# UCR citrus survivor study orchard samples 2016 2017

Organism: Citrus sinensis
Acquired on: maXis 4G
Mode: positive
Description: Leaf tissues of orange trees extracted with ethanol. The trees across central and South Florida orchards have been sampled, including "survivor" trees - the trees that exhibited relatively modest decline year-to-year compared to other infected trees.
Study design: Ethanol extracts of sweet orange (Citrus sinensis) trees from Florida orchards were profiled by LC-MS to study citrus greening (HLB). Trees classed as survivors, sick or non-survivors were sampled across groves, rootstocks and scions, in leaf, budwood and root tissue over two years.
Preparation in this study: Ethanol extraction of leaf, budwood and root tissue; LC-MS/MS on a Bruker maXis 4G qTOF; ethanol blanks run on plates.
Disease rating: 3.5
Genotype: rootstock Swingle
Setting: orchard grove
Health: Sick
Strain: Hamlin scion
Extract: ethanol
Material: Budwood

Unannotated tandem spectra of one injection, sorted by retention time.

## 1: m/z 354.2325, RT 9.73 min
- dominant [over 30%]: 354.2314
- intermediate [10 to 30%]: 346.2626, 342.3819, 325.6698, 325.1552, 289.9756, 213.0560, 205.1194, 187.0287, 168.9866, 165.0968, 146.9999, 121.0993, 75.0278

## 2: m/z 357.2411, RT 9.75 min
- dominant [over 30%]: 357.2442
- intermediate [10 to 30%]: 355.0117, 326.9897, 308.9045, 298.8951, 290.9065, 253.9570, 230.1150, 129.0675, 98.9752
- minor [up to 10%]: 319.0027, 310.8879, 305.1388, 222.0546

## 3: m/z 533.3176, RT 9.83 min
- dominant [over 30%]: 250.1600
- intermediate [10 to 30%]: 251.1636, 220.1147
- minor [up to 10%]: 533.3161, 512.0594, 445.2685, 443.9931, 350.8331, 252.1658, 236.1409, 235.1367, 234.1305, 204.0910, 194.0972

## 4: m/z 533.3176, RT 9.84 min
- dominant [over 30%]: 250.1591
- intermediate [10 to 30%]: 251.1669, 235.1339
- minor [up to 10%]: 530.1760, 500.1730, 490.7735, 437.8238, 398.8625, 301.6751, 260.1420, 234.1298, 227.0845, 208.1239, 173.0659

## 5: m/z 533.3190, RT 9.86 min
- dominant [over 30%]: 250.1601
- intermediate [10 to 30%]: 511.0055, 380.8507, 252.1846
- minor [up to 10%]: 531.0209, 491.7725, 490.2069, 473.7996, 407.2255, 389.8453, 385.0571, 251.1743, 235.1378, 107.9672

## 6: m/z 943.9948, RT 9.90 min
- dominant [over 30%]: 943.9883
- intermediate [10 to 30%]: 894.7667, 857.0719, 840.6635, 824.1029, 758.6621, 725.3591, 714.6843, 605.3537, 567.2805, 539.2535, 464.2265
- minor [up to 10%]: 649.6790, 441.0710

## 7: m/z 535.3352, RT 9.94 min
- dominant [over 30%]: 252.1755
- intermediate [10 to 30%]: 253.1799, 196.1123
- minor [up to 10%]: 535.3386, 479.2617, 447.2790, 413.2261, 254.1845, 197.1185, 195.1023, 183.1013, 182.0933, 181.0890, 168.0811

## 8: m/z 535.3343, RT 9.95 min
- dominant [over 30%]: 252.1771
- intermediate [10 to 30%]: 253.1794, 196.1122
- minor [up to 10%]: 535.3339, 474.7215, 447.2771, 254.1871, 197.1160, 184.1064, 183.1046, 182.0988, 181.0906, 180.0838, 168.0840

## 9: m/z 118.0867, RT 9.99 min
- dominant [over 30%]: 118.0857
- minor [up to 10%]: 104.9341

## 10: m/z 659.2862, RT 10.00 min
- dominant [over 30%]: 659.2917
- intermediate [10 to 30%]: 639.3141
- minor [up to 10%]: 656.4286, 656.3853, 624.6909, 600.7211, 549.2846, 536.7828, 439.3012, 405.8684, 391.1675, 235.8941, 233.0790, 118.0956

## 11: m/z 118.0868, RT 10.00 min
- dominant [over 30%]: 118.0872
- intermediate [10 to 30%]: 117.9793, 117.9599, 117.9385
- minor [up to 10%]: 118.0668, 117.0742

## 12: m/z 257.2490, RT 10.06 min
- dominant [over 30%]: 257.2516
- intermediate [10 to 30%]: 229.0501, 227.0724, 117.0894, 103.0718
- minor [up to 10%]: 252.8278, 241.9564, 237.9088, 219.2077, 201.0533, 189.0543, 174.9525, 97.0726, 85.0983

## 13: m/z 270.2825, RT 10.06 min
- dominant [over 30%]: 270.2814
- minor [up to 10%]: 239.0460, 225.1857, 215.0188, 202.9591, 193.1941, 185.9291, 171.0089, 148.9596, 85.1016

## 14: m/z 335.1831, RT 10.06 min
- dominant [over 30%]: 335.1859, 331.2135, 313.2077, 203.0212
- intermediate [10 to 30%]: 312.2456, 310.8541, 307.1630, 303.2466, 257.2472, 238.2284, 231.2281, 221.0324, 196.1427, 95.0827

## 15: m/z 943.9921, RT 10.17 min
- dominant [over 30%]: 943.9986
- intermediate [10 to 30%]: 910.5075, 878.5566, 869.6674, 712.8721, 611.4879, 572.7389, 559.1018, 502.7388, 501.1707, 353.0995, 275.9082, 204.0326, 121.1003

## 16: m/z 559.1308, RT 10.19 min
- dominant [over 30%]: 559.1339
- minor [up to 10%]: 534.0840, 519.3273, 374.0959, 373.1023, 372.1008, 371.1108, 357.0736, 301.0583, 299.0644, 227.0403, 225.0511, 224.0665, 192.9235

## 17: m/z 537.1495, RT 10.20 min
- dominant [over 30%]: 372.1071, 371.1006, 356.0765, 355.0674, 299.0613, 285.0118, 225.0446, 223.0641
- intermediate [10 to 30%]: 508.5156, 357.0708, 300.0625, 268.9764, 267.0020, 252.1719

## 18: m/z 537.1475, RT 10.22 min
- dominant [over 30%]: 371.1021, 355.0734, 299.0565
- intermediate [10 to 30%]: 373.0894, 372.1084, 357.0672, 311.0232, 286.8969, 285.0095, 266.9992, 252.1827, 225.0236, 223.0682, 196.1145

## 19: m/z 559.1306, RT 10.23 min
- dominant [over 30%]: 559.1343
- minor [up to 10%]: 556.2980, 515.2042, 491.7737, 417.1815, 399.3593, 372.1051, 370.8675, 356.0704, 323.3415, 300.0820, 226.0404, 223.0669, 220.9843

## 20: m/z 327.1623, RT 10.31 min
- dominant [over 30%]: 327.1629, 297.1108
- intermediate [10 to 30%]: 308.9212, 306.1674, 271.1027, 243.2919, 241.0515, 240.0738, 239.0733, 233.9183, 229.8904, 228.0736, 211.0737, 160.0885

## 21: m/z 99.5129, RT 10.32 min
- dominant [over 30%]: 97.0302, 97.0097, 88.0057, 87.0054

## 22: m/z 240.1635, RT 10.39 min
- dominant [over 30%]: 226.1527, 217.1468, 167.0245, 149.0122, 131.0027
- intermediate [10 to 30%]: 229.1549, 227.1584, 226.1290, 208.1423, 131.0492, 111.1152, 109.1025, 95.0847, 85.0972

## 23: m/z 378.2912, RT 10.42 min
- dominant [over 30%]: 378.2919
- intermediate [10 to 30%]: 359.2497, 341.3067, 267.2692, 223.0509
- minor [up to 10%]: 359.3110, 342.3116, 342.2401, 341.2376, 285.2751, 268.2670, 245.1580, 131.0016, 112.0276

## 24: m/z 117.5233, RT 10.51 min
- dominant [over 30%]: 117.9594, 117.1332, 116.9723, 116.9380

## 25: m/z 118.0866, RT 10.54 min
- dominant [over 30%]: 118.0879
- minor [up to 10%]: 76.9317

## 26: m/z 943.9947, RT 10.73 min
- dominant [over 30%]: 943.9819
- intermediate [10 to 30%]: 509.2108, 438.2008, 258.1882
- minor [up to 10%]: 919.9930, 750.6852, 713.7324, 712.5839, 472.8682, 446.3307, 381.2097, 379.0183, 362.8392, 253.1478

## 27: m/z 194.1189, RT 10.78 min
- dominant [over 30%]: 194.1182
- intermediate [10 to 30%]: 172.9908, 171.0853, 154.9596
- minor [up to 10%]: 188.9682, 187.0480, 182.0114, 154.0517, 153.0675, 152.0567, 148.0517, 135.0498, 133.9581, 110.9795

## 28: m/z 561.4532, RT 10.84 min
- dominant [over 30%]: 561.4523, 309.2430
- intermediate [10 to 30%]: 544.4104, 543.4341, 540.3257, 518.0906, 491.5223, 464.3549, 449.3555, 310.2440, 182.1053, 152.1504, 107.0870, 95.0876

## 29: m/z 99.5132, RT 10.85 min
- dominant [over 30%]: 99.5123, 97.0099, 90.5110, 89.5033, 88.0009
- intermediate [10 to 30%]: 97.5662

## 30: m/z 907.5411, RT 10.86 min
- dominant [over 30%]: 907.5414
- intermediate [10 to 30%]: 655.3266, 405.1397
- minor [up to 10%]: 845.5052, 694.4570, 656.3427, 617.3997, 602.7239, 493.2877, 460.1790, 444.8199, 382.0336, 245.0319, 139.1133

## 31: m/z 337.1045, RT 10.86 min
- dominant [over 30%]: 337.1080
- intermediate [10 to 30%]: 328.2435, 319.2999, 306.8909, 111.1135
- minor [up to 10%]: 329.2168, 319.7351, 314.8518, 313.8372, 312.8846, 303.1783, 297.9128, 290.8969, 239.1304

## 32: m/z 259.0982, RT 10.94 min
- dominant [over 30%]: 259.0994, 229.0520
- intermediate [10 to 30%]: 234.9395
- minor [up to 10%]: 252.9517, 243.0681, 237.8962, 235.8956, 234.9056, 205.0432, 201.0561, 200.0807, 189.0557, 171.0296, 155.0680

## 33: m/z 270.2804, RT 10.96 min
- dominant [over 30%]: 270.2825
- intermediate [10 to 30%]: 254.1318, 252.2713, 214.8828
- minor [up to 10%]: 214.9165, 210.9087, 175.0414, 167.1349, 158.0845

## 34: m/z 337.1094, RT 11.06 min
- dominant [over 30%]: 337.1044
- intermediate [10 to 30%]: 335.2968, 294.2388, 244.8947, 203.8839, 172.8960, 158.9691
- minor [up to 10%]: 320.9028, 312.9283, 311.1111, 288.8569, 272.0065, 252.8632, 216.9093

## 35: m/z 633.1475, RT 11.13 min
- dominant [over 30%]: 633.1531
- minor [up to 10%]: 587.2573, 374.0985, 373.0866, 372.0948, 357.0652, 356.0653, 355.0526, 344.9430, 301.0537, 300.0626, 250.1557, 223.0723, 87.0446

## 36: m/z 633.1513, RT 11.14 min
- dominant [over 30%]: 633.1501
- minor [up to 10%]: 493.4376, 447.1108, 446.1257, 445.1302, 375.0910, 373.1003, 372.1007, 357.0648, 338.1065, 299.0845, 268.0196, 225.0565, 223.0631

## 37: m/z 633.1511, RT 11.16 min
- dominant [over 30%]: 633.1473
- intermediate [10 to 30%]: 223.0679
- minor [up to 10%]: 580.2489, 446.1218, 390.1180, 371.0954, 365.1732, 338.0988, 310.1172, 300.0573, 277.2305, 205.0041, 188.1025, 161.1113

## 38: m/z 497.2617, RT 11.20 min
- dominant [over 30%]: 339.1471, 337.1546, 336.1591, 335.1579, 333.1536
- intermediate [10 to 30%]: 479.3083, 352.7375, 335.2569, 310.8871, 281.1045, 200.0294, 191.0008, 187.1559, 97.0049

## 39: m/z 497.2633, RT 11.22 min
- dominant [over 30%]: 497.2641
- intermediate [10 to 30%]: 494.2652, 335.1534
- minor [up to 10%]: 448.9973, 412.2863, 343.8656, 335.2618, 320.0468, 304.2209, 281.0909, 214.9910, 184.8956, 177.1647, 97.0298

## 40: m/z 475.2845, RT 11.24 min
- dominant [over 30%]: 475.2878, 313.1447
- intermediate [10 to 30%]: 314.1441, 259.0953
- minor [up to 10%]: 430.0307, 398.2467, 350.1476, 271.0923, 247.0988, 243.0651, 203.1834, 161.1340, 159.1236, 149.1330

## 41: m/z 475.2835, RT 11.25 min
- dominant [over 30%]: 475.2849, 313.1437
- intermediate [10 to 30%]: 273.1143, 271.0909, 259.0916, 257.0820, 203.0300
- minor [up to 10%]: 423.3680, 421.2389, 419.2275, 364.1846, 314.1511, 314.1239, 313.1058

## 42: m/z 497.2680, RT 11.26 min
- dominant [over 30%]: 497.2680
- intermediate [10 to 30%]: 250.1588
- minor [up to 10%]: 475.4106, 469.4803, 458.7805, 450.7425, 386.7790, 251.1526, 220.0970, 189.0207, 184.8904, 162.9153, 105.0707, 90.9776

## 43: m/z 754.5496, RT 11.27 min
- dominant [over 30%]: 754.5456, 184.0753
- minor [up to 10%]: 752.3484, 751.0290, 712.9506, 711.9686, 645.6685, 644.5745, 372.0856, 293.0197, 280.2636, 245.9385, 149.1367, 124.9878

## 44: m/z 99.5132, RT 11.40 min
- dominant [over 30%]: 98.0072, 97.1211, 97.0097, 82.9867, 78.9981
- intermediate [10 to 30%]: 88.0027

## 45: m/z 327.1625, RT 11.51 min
- dominant [over 30%]: 327.1603, 284.2980
- intermediate [10 to 30%]: 297.1135, 285.2998, 285.1078, 279.9050, 271.0895, 261.8981, 260.9559, 257.0825, 242.0518, 171.0808
- minor [up to 10%]: 281.9008, 185.8879

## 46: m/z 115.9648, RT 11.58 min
- dominant [over 30%]: 115.9644
- intermediate [10 to 30%]: 74.9373
- minor [up to 10%]: 75.0552

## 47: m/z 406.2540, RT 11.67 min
- dominant [over 30%]: 394.7469, 385.7373
- intermediate [10 to 30%]: 395.7530, 386.2507, 385.9833, 384.7338, 370.8064, 352.0676, 229.0353, 146.0467, 145.0488, 95.0883, 85.0252
- minor [up to 10%]: 338.3020

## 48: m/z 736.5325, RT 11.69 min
- dominant [over 30%]: 736.5323
- minor [up to 10%]: 716.0961, 590.8860, 572.5181, 522.0682, 482.3083, 416.7424, 396.2438, 293.8192, 241.0809, 222.8368, 184.0769, 150.0588, 138.0914

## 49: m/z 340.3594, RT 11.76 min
- dominant [over 30%]: 340.3591
- intermediate [10 to 30%]: 338.3405
- minor [up to 10%]: 338.1065, 315.8845, 312.8652, 307.9965, 299.0702, 276.8581, 234.8961, 221.2289, 212.2045, 163.9025, 114.0910, 88.0775

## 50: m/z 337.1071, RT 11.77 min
- dominant [over 30%]: 337.1070, 335.2160
- intermediate [10 to 30%]: 335.1505, 311.8765, 302.0928, 274.8831, 264.0719, 245.1028, 191.1828, 185.1758, 123.0924, 111.1185, 88.0752, 81.0700

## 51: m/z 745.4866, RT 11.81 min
- dominant [over 30%]: 745.4891
- intermediate [10 to 30%]: 568.5352, 550.5212, 493.2799
- minor [up to 10%]: 569.5381, 568.4747, 562.4485, 551.5267, 494.2811, 324.3310, 310.2482, 306.3173, 244.2295, 121.0995

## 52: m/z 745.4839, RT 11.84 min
- dominant [over 30%]: 745.4853, 568.5334, 551.5215
- intermediate [10 to 30%]: 743.5540, 569.5328, 568.4840, 552.5223, 550.5257, 324.3266, 307.3281, 306.3165, 184.0776
- minor [up to 10%]: 233.2407, 90.9777

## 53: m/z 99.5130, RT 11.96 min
- dominant [over 30%]: 97.0102
- intermediate [10 to 30%]: 98.0089, 88.0042, 74.9373

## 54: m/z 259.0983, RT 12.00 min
- dominant [over 30%]: 259.0992
- intermediate [10 to 30%]: 229.0512, 227.0729
- minor [up to 10%]: 255.9088, 254.9082, 253.9072, 244.0721, 234.9052, 231.0993, 228.0415, 217.0464, 213.0533, 203.0712, 185.0606

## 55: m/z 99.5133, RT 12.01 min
- dominant [over 30%]: 97.0111
- intermediate [10 to 30%]: 88.0025, 84.9951
- minor [up to 10%]: 98.0068

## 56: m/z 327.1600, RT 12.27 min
- dominant [over 30%]: 327.1621, 271.0958, 261.9002
- intermediate [10 to 30%]: 298.1233, 284.9110, 281.9035, 279.9076, 251.9076, 239.0722, 233.9020, 220.8686, 210.8854, 158.9659, 90.9764

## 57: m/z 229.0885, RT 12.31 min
- dominant [over 30%]: 229.0873
- intermediate [10 to 30%]: 214.0608, 184.8889, 159.0365, 129.0710
- minor [up to 10%]: 226.1014, 213.0521, 204.9953, 193.1643, 188.0773, 187.0386, 165.9662, 154.0449, 142.9895

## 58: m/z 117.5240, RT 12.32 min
- dominant [over 30%]: 115.9651, 112.9569, 76.9397

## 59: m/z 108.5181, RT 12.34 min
- dominant [over 30%]: 108.5180, 98.5127, 77.4988

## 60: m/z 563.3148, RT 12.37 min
- dominant [over 30%]: 563.3144, 403.1864
- intermediate [10 to 30%]: 561.4799, 560.5227, 440.7689, 404.1911, 363.9162, 339.1579, 300.7903, 284.8174, 233.1822, 185.8883, 184.8916
- minor [up to 10%]: 310.2915

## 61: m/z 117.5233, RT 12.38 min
- dominant [over 30%]: 103.9511, 94.9493
- intermediate [10 to 30%]: 76.9331

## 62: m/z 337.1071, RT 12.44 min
- dominant [over 30%]: 337.1096
- intermediate [10 to 30%]: 335.2339, 335.1273, 319.1448, 313.8672, 295.0778, 293.1381, 290.8786, 279.0399, 270.8439, 162.0289, 139.0456, 137.1336, 90.9753

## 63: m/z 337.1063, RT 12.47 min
- dominant [over 30%]: 337.1053
- intermediate [10 to 30%]: 310.8548, 308.8497, 295.8680, 277.1674, 264.0699, 122.0824
- minor [up to 10%]: 333.9929, 331.8939, 269.8807, 252.0738, 221.9014, 201.8684, 190.0607

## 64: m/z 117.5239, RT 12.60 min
- dominant [over 30%]: 97.0088

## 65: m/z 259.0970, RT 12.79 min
- dominant [over 30%]: 259.0989
- intermediate [10 to 30%]: 229.0508
- minor [up to 10%]: 251.9178, 244.0934, 233.8990, 219.1450, 207.9801, 206.0531, 203.8948, 192.8765, 188.0791, 187.1141, 172.1003, 147.0999

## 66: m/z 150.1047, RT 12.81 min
- dominant [over 30%]: 150.1041
- intermediate [10 to 30%]: 134.0817, 80.9494
- minor [up to 10%]: 133.0774, 123.0935, 110.9583

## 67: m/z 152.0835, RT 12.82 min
- dominant [over 30%]: 152.0843, 135.0692, 133.9759, 120.0280, 115.9617, 112.0190, 110.0732
- intermediate [10 to 30%]: 142.9620, 124.0868, 111.0653

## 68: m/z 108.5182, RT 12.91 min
- dominant [over 30%]: 109.0179, 108.0849, 108.0574
- intermediate [10 to 30%]: 108.1348

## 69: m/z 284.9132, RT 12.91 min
- dominant [over 30%]: 279.9076, 261.8922
- intermediate [10 to 30%]: 283.1755, 263.9122, 256.8965, 256.0519, 251.9121, 246.9108, 243.8779, 235.9014, 228.8913, 216.9257, 210.8790, 168.7898

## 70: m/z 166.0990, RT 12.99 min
- dominant [over 30%]: 166.0994, 124.0908
- intermediate [10 to 30%]: 126.0660, 125.0689, 112.0727, 80.9332
- minor [up to 10%]: 148.0913, 121.9618

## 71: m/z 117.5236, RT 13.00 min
- dominant [over 30%]: 98.9593, 76.9320

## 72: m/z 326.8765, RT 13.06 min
- dominant [over 30%]: 297.1149, 281.9054, 279.9054, 271.0937, 263.8967, 261.8967, 251.9167, 243.8853, 239.0692, 238.8778, 233.9009, 90.9757
- intermediate [10 to 30%]: 304.9117, 256.8966

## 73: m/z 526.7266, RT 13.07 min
- dominant [over 30%]: 190.9043
- intermediate [10 to 30%]: 524.8276, 501.9536, 497.1502, 491.8259, 480.7737, 257.0071, 226.9021, 188.9151, 158.9644, 137.1301, 136.1196, 123.9411, 94.0679

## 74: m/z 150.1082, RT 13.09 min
- dominant [over 30%]: 133.0813, 124.0860, 116.9753, 110.0713, 94.0665, 80.9472
- intermediate [10 to 30%]: 81.0120

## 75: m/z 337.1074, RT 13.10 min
- dominant [over 30%]: 337.1043
- intermediate [10 to 30%]: 290.0493, 278.1406, 202.0582, 190.9030, 188.9416
- minor [up to 10%]: 335.1811, 308.9042, 280.1025, 279.1656, 258.0117, 208.2128, 158.9572, 133.9723

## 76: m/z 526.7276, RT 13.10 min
- dominant [over 30%]: 190.9020
- intermediate [10 to 30%]: 370.2440, 359.0097, 342.8148, 332.1976, 252.8766, 221.1271, 199.0674, 190.8178, 188.9098, 184.8935, 150.0802, 142.9206, 80.9474

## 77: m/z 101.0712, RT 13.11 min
- dominant [over 30%]: 101.0716
- minor [up to 10%]: 74.9342

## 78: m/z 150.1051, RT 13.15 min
- dominant [over 30%]: 150.1053
- intermediate [10 to 30%]: 134.0707, 82.9453, 80.9477
- minor [up to 10%]: 133.0767, 132.1031, 132.0775, 124.0893, 122.0715, 121.0657, 83.0600

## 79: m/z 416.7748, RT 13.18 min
- dominant [over 30%]: 80.9483
- intermediate [10 to 30%]: 415.1906, 82.9441
- minor [up to 10%]: 393.8144, 361.0939, 339.9957, 289.1671, 278.9072, 248.8629, 247.8842, 189.0764, 171.0111, 107.9673, 83.0143

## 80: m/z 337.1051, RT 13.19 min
- dominant [over 30%]: 337.1069
- intermediate [10 to 30%]: 186.1019, 123.1135, 80.9503
- minor [up to 10%]: 331.8970, 296.1773, 270.8537, 269.0770, 262.8301, 199.9923, 169.1075, 160.9098, 158.9696, 99.0808

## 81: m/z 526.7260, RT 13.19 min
- dominant [over 30%]: 190.9017
- intermediate [10 to 30%]: 486.9969, 357.1565, 347.3027, 208.9161, 188.9115
- minor [up to 10%]: 482.9965, 370.8083, 292.8264, 288.9166, 274.3079, 191.8960, 188.9705, 170.9250

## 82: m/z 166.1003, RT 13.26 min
- dominant [over 30%]: 166.0976, 124.0874
- intermediate [10 to 30%]: 138.0704, 125.0827
- minor [up to 10%]: 149.9438, 148.0854, 132.0752, 123.1193, 123.0526, 86.0600, 80.9494

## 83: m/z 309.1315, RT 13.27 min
- dominant [over 30%]: 309.1336
- intermediate [10 to 30%]: 226.1093, 82.9436
- minor [up to 10%]: 307.2306, 285.0002, 266.1844, 240.9766, 240.1531, 204.1054, 190.9905, 111.1173

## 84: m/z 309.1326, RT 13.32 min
- dominant [over 30%]: 309.1289
- intermediate [10 to 30%]: 307.1992, 265.0547, 240.9526, 221.0290, 141.9814, 113.0362, 90.9777
- minor [up to 10%]: 307.1326, 304.6808, 281.0702, 244.0809, 158.9551, 140.9050

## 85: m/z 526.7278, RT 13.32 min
- dominant [over 30%]: 190.9043
- intermediate [10 to 30%]: 524.8354, 499.9065, 466.0767, 369.7921, 352.7962, 326.3125, 208.9183, 190.0367, 188.9202, 184.8905
- minor [up to 10%]: 417.1409, 320.8535, 158.9687

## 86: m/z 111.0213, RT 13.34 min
- dominant [over 30%]: 106.0163, 97.0098
- intermediate [10 to 30%]: 88.0056
- minor [up to 10%]: 109.0574, 109.0180, 107.0116, 105.9835, 104.9059, 100.1318, 100.0137, 98.0068, 92.0417, 89.0011, 78.9986

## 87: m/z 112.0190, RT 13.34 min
- dominant [over 30%]: 107.0141, 106.0130, 98.0088, 97.0098, 88.0052
- intermediate [10 to 30%]: 109.0182, 108.0134, 100.0117, 97.1237, 89.0030, 79.9973
- minor [up to 10%]: 96.9835, 96.0700, 78.9995

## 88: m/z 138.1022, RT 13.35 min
- dominant [over 30%]: 138.1042
- intermediate [10 to 30%]: 120.0824, 119.9610, 117.0243, 111.0542, 96.0847
- minor [up to 10%]: 118.0647

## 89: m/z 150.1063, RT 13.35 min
- dominant [over 30%]: 150.1029
- intermediate [10 to 30%]: 136.1009
- minor [up to 10%]: 111.0672, 83.0592

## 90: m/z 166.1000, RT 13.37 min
- dominant [over 30%]: 166.0987
- intermediate [10 to 30%]: 139.1043, 125.0837, 124.0865
- minor [up to 10%]: 148.0887, 123.0945, 109.0750, 107.0504, 83.0606

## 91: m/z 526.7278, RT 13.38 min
- dominant [over 30%]: 190.9032
- intermediate [10 to 30%]: 523.6136, 208.9121, 191.9046, 107.9702, 90.9764
- minor [up to 10%]: 524.6643, 503.2652, 479.7362, 282.2780, 192.9029, 188.9098, 158.9622, 115.9661
